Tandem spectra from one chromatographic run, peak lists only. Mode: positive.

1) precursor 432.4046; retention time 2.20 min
83.0869, int 4
100.1135, int 50
107.0866, int 2
119.0859, int 8
135.0802, int 3
281.1375, int 2
295.1883, int 2
414.3408, int 1
415.2095, int 20
415.2501, int 2
432.4048, int 100

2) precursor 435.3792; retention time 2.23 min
59.0644, int 55
102.1299, int 19
105.0717, int 11
117.0134, int 26
127.0832, int 9
147.0183, int 23
165.0398, int 24
183.0403, int 53
197.1275, int 33
229.0034, int 100
267.1452, int 13
336.2283, int 58
339.2579, int 10
352.1714, int 25
352.1982, int 92
375.2445, int 10
377.1907, int 51
377.2062, int 39
379.0946, int 21
381.3083, int 10
399.3204, int 53
417.3348, int 70

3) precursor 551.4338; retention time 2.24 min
59.0637, int 3
119.0860, int 10
120.0896, int 4
133.0655, int 2
237.1628, int 4
238.1650, int 3
295.1951, int 99
414.1974, int 2
533.4526, int 4
534.2899, int 49
551.4365, int 100

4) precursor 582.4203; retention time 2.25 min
100.1149, int 2
184.0736, int 29
506.3589, int 2
524.3693, int 100
529.4249, int 3
547.4371, int 3
547.4641, int 2
565.4401, int 3

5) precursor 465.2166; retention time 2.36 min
119.0886, int 8
131.0835, int 4
167.0642, int 3
197.0738, int 5
205.1004, int 4
207.1197, int 5
220.1254, int 44
223.1474, int 19
225.0668, int 9
234.1415, int 4
235.1476, int 100
236.1600, int 7
237.1644, int 27
281.1095, int 12
299.1143, int 6
313.1327, int 5
321.2035, int 7
331.1469, int 99
361.2015, int 10
405.2093, int 5
405.2297, int 6
465.2188, int 40

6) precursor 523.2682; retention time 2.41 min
59.0625, int 10
104.1073, int 2
184.0741, int 6
233.1856, int 2
235.1475, int 4
279.2368, int 2
327.2041, int 2
331.1496, int 3
403.2110, int 70
441.4075, int 2
459.4195, int 2
463.2220, int 18
463.2579, int 4
463.2871, int 2
463.3349, int 2
469.4080, int 9
487.3941, int 2
492.8153, int 2
505.3439, int 2
505.4222, int 28
506.3660, int 3
523.2705, int 100

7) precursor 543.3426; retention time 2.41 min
104.1074, int 6
162.9441, int 2
236.9832, int 1
240.0964, int 1
286.9392, int 1
296.0621, int 1
316.9524, int 1
323.2282, int 1
329.2078, int 1
330.2096, int 1
341.3061, int 4
447.2173, int 1
447.2793, int 1
459.2191, int 3
483.1863, int 1
503.2412, int 1
504.8083, int 1
506.2938, int 2
506.3614, int 12
513.8137, int 5
541.6123, int 1
543.3453, int 100

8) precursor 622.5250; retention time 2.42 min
100.1139, int 10
104.1081, int 8
162.9454, int 3
184.0727, int 31
279.2308, int 2
323.2288, int 2
443.2218, int 2
447.2163, int 10
459.2217, int 11
503.2492, int 5
506.2877, int 12
524.3672, int 3
546.3776, int 2
551.4634, int 2
559.4865, int 4
562.2194, int 2
562.3205, int 22
563.3102, int 2
587.4392, int 3
605.4492, int 2
605.4673, int 4
622.5278, int 100

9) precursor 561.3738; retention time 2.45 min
59.0629, int 100
321.2339, int 10
441.1643, int 25
479.2045, int 20
501.2489, int 10
501.3271, int 23
543.4067, int 17
543.4779, int 21
559.5079, int 17
559.5788, int 14

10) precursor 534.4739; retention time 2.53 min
83.0879, int 1
100.1134, int 13
119.0867, int 3
120.0880, int 2
121.0927, int 1
133.0681, int 1
239.1497, int 2
400.2132, int 1
433.1634, int 1
435.3726, int 2
439.1369, int 1
534.4732, int 100

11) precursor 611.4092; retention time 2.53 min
59.0639, int 2
184.0719, int 2
222.0887, int 3
277.2254, int 2
279.2383, int 5
280.2351, int 11
296.2246, int 3
316.2490, int 2
434.3350, int 6
491.3666, int 3
507.1756, int 4
524.3787, int 15
526.2984, int 6
540.4456, int 2
553.2476, int 2
558.4637, int 9
575.4670, int 3
576.4581, int 6
576.4782, int 11
593.4662, int 4
594.4772, int 7
611.4181, int 100

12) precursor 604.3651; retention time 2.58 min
59.0616, int 1
74.0985, int 15
119.0874, int 2
133.0664, int 1
307.1095, int 1
321.2180, int 1
324.2785, int 1
482.2008, int 1
531.2825, int 12
544.2068, int 1
546.3401, int 3
548.2642, int 1
604.3624, int 100

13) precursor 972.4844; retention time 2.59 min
525.1801, int 2
581.2426, int 16
637.3049, int 100
638.3101, int 3
654.3328, int 34
972.4831, int 27

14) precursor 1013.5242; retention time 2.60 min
100.1121, int 3
581.2395, int 11
637.3058, int 93
654.3331, int 24
736.4094, int 100
737.4162, int 3
974.9318, int 8
1013.5194, int 44

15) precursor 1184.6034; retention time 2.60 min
119.0857, int 3
397.2005, int 5
411.1798, int 3
531.2747, int 100
548.3027, int 13
637.3047, int 7
654.3306, int 3
1184.6019, int 43

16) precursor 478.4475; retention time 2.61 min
88.0744, int 12
88.1128, int 100
100.1091, int 4
143.1539, int 4
297.1214, int 6
391.2343, int 7
397.3524, int 2
415.3559, int 10
418.1834, int 12
418.2201, int 10
419.2390, int 7
443.3620, int 47
461.2949, int 8
461.3791, int 10
478.4460, int 100

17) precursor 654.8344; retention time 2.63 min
337.0243, int 5
393.0877, int 5
469.1179, int 3
525.1800, int 16
526.1833, int 4
581.2417, int 56
582.2462, int 16
637.3036, int 100
638.3093, int 52
654.8304, int 3

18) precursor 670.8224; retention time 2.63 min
525.1827, int 3
581.2393, int 12
637.2980, int 9
637.3237, int 3
659.2848, int 100
660.2969, int 4
670.8301, int 17

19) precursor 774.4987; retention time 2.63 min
100.1110, int 2
119.0879, int 1
138.0965, int 1
177.1076, int 2
184.0697, int 1
219.1757, int 1
545.2689, int 2
563.2775, int 2
611.2364, int 2
615.1823, int 3
637.3167, int 4
654.1246, int 2
659.2821, int 16
675.3660, int 3
675.3924, int 5
675.4197, int 2
721.5198, int 1
744.2576, int 1
744.3192, int 3
756.4864, int 3
757.5745, int 4
774.4953, int 100

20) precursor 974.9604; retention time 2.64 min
581.2413, int 12
582.2442, int 2
637.3049, int 100
638.3083, int 11
639.3094, int 9
640.3158, int 4
641.3141, int 2
654.3303, int 18
655.3363, int 4
656.3356, int 2
659.2864, int 73
966.4392, int 3
966.4635, int 2
974.9576, int 75

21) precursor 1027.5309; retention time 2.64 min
100.1117, int 3
637.3036, int 10
659.2852, int 17
660.2920, int 2
682.3638, int 73
683.3604, int 4
736.4131, int 78
967.4466, int 2
967.5032, int 3
997.4843, int 2
1027.5170, int 100

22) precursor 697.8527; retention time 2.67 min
100.1128, int 12
469.1281, int 3
525.1781, int 8
581.2432, int 28
582.2526, int 3
637.3051, int 100
638.1593, int 9
638.3118, int 35
659.2888, int 75
660.2919, int 2
697.8475, int 17

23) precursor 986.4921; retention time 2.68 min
349.1454, int 8
350.2804, int 23
531.2665, int 5
581.2648, int 8
616.1789, int 60
617.1646, int 9
617.1841, int 16
617.2138, int 8
637.2994, int 58
637.3250, int 32
654.3184, int 26
654.3325, int 14
659.2781, int 11
660.2888, int 8
682.3572, int 100
682.3954, int 5
716.2837, int 6
926.2468, int 16
926.3560, int 22
926.4291, int 13
945.4753, int 13
986.5034, int 69

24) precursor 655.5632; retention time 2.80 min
59.0637, int 6
526.1855, int 6
581.2420, int 5
582.2469, int 31
638.3082, int 100
655.5610, int 58

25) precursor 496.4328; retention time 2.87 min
86.0992, int 8
89.0615, int 8
100.1135, int 17
104.1083, int 21
133.0895, int 12
177.1128, int 15
184.0733, int 100
219.1279, int 5
283.1743, int 51
313.2765, int 11
331.2887, int 8
355.3213, int 17
361.3109, int 6
397.2951, int 9
425.3927, int 15
433.4093, int 10
443.3867, int 65
461.3973, int 69
478.3315, int 39
479.3819, int 5
479.3984, int 25
479.4221, int 9

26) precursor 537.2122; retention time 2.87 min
99.0291, int 4
100.1112, int 4
104.1049, int 3
128.9773, int 4
159.0244, int 6
181.0089, int 8
211.0206, int 33
215.0818, int 5
223.0642, int 4
229.0297, int 19
269.1293, int 6
274.9896, int 16
281.0455, int 3
355.0649, int 6
371.0961, int 4
371.1095, int 6
403.2003, int 2
403.2237, int 5
417.2308, int 5
425.0960, int 6
477.2447, int 7
481.1548, int 100

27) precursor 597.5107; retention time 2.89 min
59.0633, int 76
100.1112, int 8
193.1586, int 5
245.2276, int 9
263.2365, int 11
279.2292, int 8
281.2485, int 59
299.2582, int 13
317.2685, int 29
455.1300, int 25
526.4637, int 13
534.4550, int 7
537.2809, int 14
537.3638, int 5
539.3973, int 5
544.4760, int 26
561.4743, int 12
561.4930, int 6
562.4872, int 100
579.4977, int 45
580.4942, int 24
597.5089, int 72

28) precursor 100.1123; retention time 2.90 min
53.0421, int 4
55.0583, int 100
83.0880, int 69
100.1144, int 55

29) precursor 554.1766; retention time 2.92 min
207.0317, int 9
223.0633, int 26
267.0013, int 21
281.0507, int 22
297.0852, int 7
341.0188, int 4
355.0705, int 71
371.1015, int 100
429.0842, int 3
445.1187, int 4
519.1237, int 2
519.1447, int 2
537.1516, int 10
554.1787, int 27

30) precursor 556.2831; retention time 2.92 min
159.0802, int 15
175.0152, int 4
223.0645, int 8
225.0608, int 6
231.0793, int 6
266.9982, int 5
267.9978, int 3
268.9973, int 6
281.0490, int 4
283.0500, int 8
355.0682, int 10
356.0732, int 7
357.0671, int 29
371.1006, int 18
371.2297, int 6
372.1017, int 9
373.0999, int 43
483.1935, int 10
521.1397, int 5
539.1454, int 7
539.2543, int 100
556.2766, int 17

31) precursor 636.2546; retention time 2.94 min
59.0646, int 2
83.0879, int 2
100.1134, int 24
184.0737, int 2
211.0204, int 2
274.9948, int 1
355.0749, int 1
355.2158, int 4
356.2175, int 2
446.9767, int 3
462.9944, int 1
481.1653, int 7
524.9879, int 1
537.1834, int 1
537.2086, int 2
537.2277, int 1
554.2460, int 1
554.2643, int 3
576.3335, int 2
591.4561, int 1
619.4888, int 1
636.2537, int 100

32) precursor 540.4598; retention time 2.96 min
123.1193, int 5
175.0168, int 7
215.1627, int 4
235.2433, int 4
251.2012, int 30
327.2056, int 10
363.3554, int 3
371.3300, int 3
372.9759, int 5
387.3346, int 11
389.3414, int 13
405.3723, int 5
441.3983, int 4
459.4160, int 19
469.3978, int 15
469.4173, int 6
487.4194, int 34
505.4286, int 94
523.2804, int 8
523.4053, int 6
523.4413, int 53
540.4539, int 100

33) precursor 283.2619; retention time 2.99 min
55.0577, int 9
84.0825, int 11
85.0673, int 10
88.1136, int 9
97.1045, int 12
102.9688, int 29
111.0808, int 8
114.9626, int 100
121.1051, int 10
127.0839, int 15
135.1187, int 13
149.1301, int 9
162.9913, int 32
163.0263, int 30
171.0250, int 51
182.0626, int 26
198.1556, int 13
227.0935, int 33
241.1588, int 9
247.2441, int 43
265.2538, int 48
283.2608, int 40

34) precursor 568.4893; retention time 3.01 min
100.1103, int 3
279.2344, int 3
307.2661, int 4
347.3231, int 2
363.3170, int 2
373.3064, int 2
389.3421, int 3
399.3605, int 3
417.3749, int 5
458.1483, int 3
479.4293, int 3
487.4523, int 3
497.4348, int 20
505.4637, int 9
515.4465, int 35
533.4565, int 100
551.4623, int 39
568.4957, int 30

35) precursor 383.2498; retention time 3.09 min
323.2258, int 100
383.2522, int 31

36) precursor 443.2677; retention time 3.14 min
309.2100, int 35
323.2270, int 100
341.2420, int 2
383.2487, int 20
443.2647, int 48

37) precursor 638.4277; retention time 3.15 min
59.0638, int 15
184.0690, int 1
363.1791, int 1
367.2822, int 1
419.2272, int 1
475.3008, int 1
581.2528, int 1
582.2465, int 3
593.3639, int 5
621.3083, int 6
621.3464, int 1
621.4990, int 1
638.4277, int 100

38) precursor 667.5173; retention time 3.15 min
309.2098, int 22
323.2274, int 18
383.2491, int 4
607.4982, int 16
665.3687, int 1
667.5186, int 100

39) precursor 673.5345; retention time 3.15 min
329.2429, int 100
367.2839, int 18
389.2643, int 5
613.5045, int 6
673.5344, int 67

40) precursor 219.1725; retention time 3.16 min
54.9906, int 3
98.9759, int 67
105.0767, int 3
115.0529, int 2
119.0852, int 4
121.1060, int 3
129.0668, int 3
131.0865, int 2
133.1020, int 3
147.1091, int 2
158.9977, int 9
159.0331, int 24
159.0772, int 2
159.0843, int 2
161.1028, int 3
161.1307, int 5
170.1110, int 2
173.0984, int 2
175.1493, int 2
203.1434, int 30
219.1750, int 100

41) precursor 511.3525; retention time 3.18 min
59.0631, int 18
104.1058, int 1
184.0677, int 1
185.0934, int 1
312.1790, int 1
331.2110, int 1
451.2533, int 1
451.2743, int 1
493.3571, int 3
511.3534, int 100

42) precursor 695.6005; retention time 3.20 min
350.3074, int 6
351.3090, int 100
580.5384, int 11
635.4628, int 3
695.6020, int 34

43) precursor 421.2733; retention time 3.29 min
112.9995, int 19
169.0253, int 100
198.9544, int 4
256.9635, int 4
257.0014, int 10
300.9916, int 6
313.9979, int 5
321.1373, int 3
322.3066, int 3
326.0457, int 4
338.2040, int 3
338.9690, int 7
361.0434, int 2
386.3352, int 10
403.3549, int 4
404.3510, int 5
421.2740, int 98

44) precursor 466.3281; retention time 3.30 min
100.1112, int 7
169.0290, int 2
207.0327, int 2
209.0895, int 2
223.0572, int 4
225.0816, int 3
283.8952, int 4
342.0319, int 3
343.0116, int 3
403.3581, int 3
406.2327, int 2
421.2740, int 7
431.0810, int 9
431.3563, int 3
448.3210, int 4
449.0857, int 4
449.1018, int 5
449.1316, int 13
449.3383, int 4
449.3533, int 3
449.3915, int 4
466.3295, int 100

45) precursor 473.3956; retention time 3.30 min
59.0628, int 21
70.0664, int 1
88.0765, int 53
88.1137, int 52
100.1093, int 2
184.0722, int 2
187.1420, int 2
353.2158, int 2
353.2456, int 2
390.1704, int 2
413.2270, int 4
413.2682, int 60
414.2748, int 5
414.2892, int 4
455.3066, int 4
456.2407, int 4
473.3937, int 100

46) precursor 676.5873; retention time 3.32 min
83.0866, int 1
100.1127, int 15
184.0733, int 1
279.2299, int 2
557.1665, int 3
559.4709, int 3
577.4871, int 4
616.1762, int 28
616.3088, int 1
616.4304, int 4
617.1685, int 1
674.4579, int 1
676.5849, int 100

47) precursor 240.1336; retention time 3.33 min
85.0412, int 26
97.0817, int 3
106.0332, int 3
127.0871, int 64
139.0434, int 3
139.0844, int 3
149.0227, int 8
155.0937, int 3
155.1157, int 5
156.0719, int 9
157.1004, int 5
164.0845, int 3
180.9745, int 5
195.1244, int 4
198.0926, int 15
198.1090, int 3
198.1254, int 13
198.1586, int 3
210.0992, int 3
223.1182, int 5
223.1570, int 4
240.1346, int 100

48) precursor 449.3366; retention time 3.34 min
59.0636, int 49
100.1182, int 1
197.0545, int 1
350.2044, int 6
366.1886, int 2
367.2823, int 2
389.2419, int 4
389.2643, int 3
414.3285, int 7
432.3362, int 2
449.3388, int 100

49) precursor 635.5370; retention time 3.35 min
59.0632, int 16
100.1125, int 1
219.1790, int 1
250.1196, int 1
276.1039, int 2
294.1057, int 1
337.2142, int 3
355.2167, int 15
355.2393, int 2
367.2404, int 1
513.3218, int 1
531.2374, int 2
562.2582, int 1
562.4138, int 1
575.2964, int 3
575.3889, int 1
575.4081, int 2
577.4836, int 1
617.4594, int 1
618.3470, int 1
633.4828, int 1
635.5392, int 100

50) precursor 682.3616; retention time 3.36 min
59.0631, int 5
353.1882, int 7
525.2307, int 2
531.2710, int 3
581.2808, int 16
637.3408, int 100
665.3434, int 6

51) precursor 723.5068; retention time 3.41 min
59.0625, int 1
100.1134, int 12
184.0815, int 1
661.4241, int 1
663.2266, int 1
663.4176, int 2
663.4506, int 2
663.4927, int 4
721.1863, int 1
723.5040, int 100

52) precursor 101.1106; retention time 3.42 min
53.0405, int 1
54.0059, int 1
54.0463, int 2
55.0572, int 24
55.0827, int 1
56.0606, int 38
59.0630, int 16
60.0473, int 4
83.0885, int 3
84.0910, int 38
101.1136, int 100

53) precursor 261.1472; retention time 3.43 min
54.9895, int 3
98.9755, int 100
99.9811, int 28
140.0039, int 30
141.0060, int 36
141.0401, int 12
158.9938, int 14
159.0031, int 7
159.0297, int 35
160.0056, int 19
160.0363, int 25
160.0504, int 5
177.0674, int 2
200.0247, int 14
200.0523, int 3
201.0297, int 18
201.0567, int 32
219.1196, int 3
226.1543, int 5
261.1434, int 3

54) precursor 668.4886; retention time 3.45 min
83.0882, int 1
88.0785, int 1
88.1174, int 1
100.1098, int 5
119.0855, int 3
133.1002, int 1
135.0799, int 1
559.4670, int 1
569.3846, int 12
569.4224, int 1
581.4299, int 2
595.2991, int 1
608.3448, int 2
651.3547, int 7
668.4916, int 100

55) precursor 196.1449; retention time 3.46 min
69.9625, int 14
71.9407, int 15
112.0506, int 21
113.9504, int 100
136.0432, int 4
154.0964, int 24
154.9765, int 74
155.1198, int 4
179.0972, int 6
179.1116, int 4

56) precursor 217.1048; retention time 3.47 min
55.0564, int 5
98.9749, int 41
100.1135, int 2
115.9553, int 8
118.0860, int 32
128.0635, int 8
137.0600, int 3
139.0342, int 6
155.0670, int 6
156.9366, int 3
157.0121, int 12
158.0205, int 18
176.0247, int 3
217.1030, int 100

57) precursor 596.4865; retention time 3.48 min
100.1127, int 12
279.2271, int 4
293.2550, int 3
389.3721, int 3
415.3571, int 3
419.3736, int 2
507.4664, int 2
515.4805, int 9
525.4636, int 15
543.4772, int 83
561.4860, int 100
578.4872, int 4
579.4967, int 54

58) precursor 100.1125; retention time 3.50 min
53.0417, int 4
55.0581, int 100
83.0880, int 69
100.1146, int 56

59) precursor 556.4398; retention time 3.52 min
59.0604, int 3
88.0798, int 3
88.1201, int 4
89.0588, int 12
100.1092, int 7
133.0658, int 8
133.0850, int 16
177.0916, int 100
185.1029, int 4
327.2070, int 5
371.2226, int 74
496.2379, int 8
521.4257, int 25
539.2769, int 22
539.2944, int 5
539.4084, int 6
539.4269, int 6
539.4532, int 10

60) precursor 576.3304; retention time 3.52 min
100.1173, int 3
119.0841, int 27
133.0632, int 9
171.1175, int 2
235.1395, int 3
243.1080, int 3
263.1294, int 7
279.1139, int 5
279.2281, int 7
307.1144, int 4
397.1982, int 22
411.1772, int 6
477.3536, int 3
489.3933, int 3
523.4429, int 2
531.2727, int 83
541.4617, int 10
558.4679, int 8
559.3915, int 5
559.4635, int 36
559.4855, int 5
576.3304, int 100

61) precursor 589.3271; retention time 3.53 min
59.0639, int 14
589.3271, int 100

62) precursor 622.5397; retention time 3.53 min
88.1062, int 3
100.1141, int 14
133.0636, int 1
184.0741, int 37
279.2297, int 8
371.2471, int 6
389.2640, int 8
389.2866, int 3
523.4517, int 11
557.2671, int 10
559.4646, int 6
559.4849, int 3
577.4833, int 4
587.4948, int 36
605.3766, int 1
605.5192, int 10
622.5388, int 100

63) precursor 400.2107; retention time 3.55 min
70.0691, int 6
74.0991, int 11
88.0771, int 47
88.1127, int 100
100.1138, int 14
133.0724, int 5
134.1270, int 12
199.0794, int 3
271.1530, int 3
300.1606, int 8
339.9325, int 3
339.9605, int 11
339.9749, int 17
365.3319, int 12
383.1803, int 3
383.2286, int 6
383.2701, int 6
383.2908, int 9
383.3101, int 24

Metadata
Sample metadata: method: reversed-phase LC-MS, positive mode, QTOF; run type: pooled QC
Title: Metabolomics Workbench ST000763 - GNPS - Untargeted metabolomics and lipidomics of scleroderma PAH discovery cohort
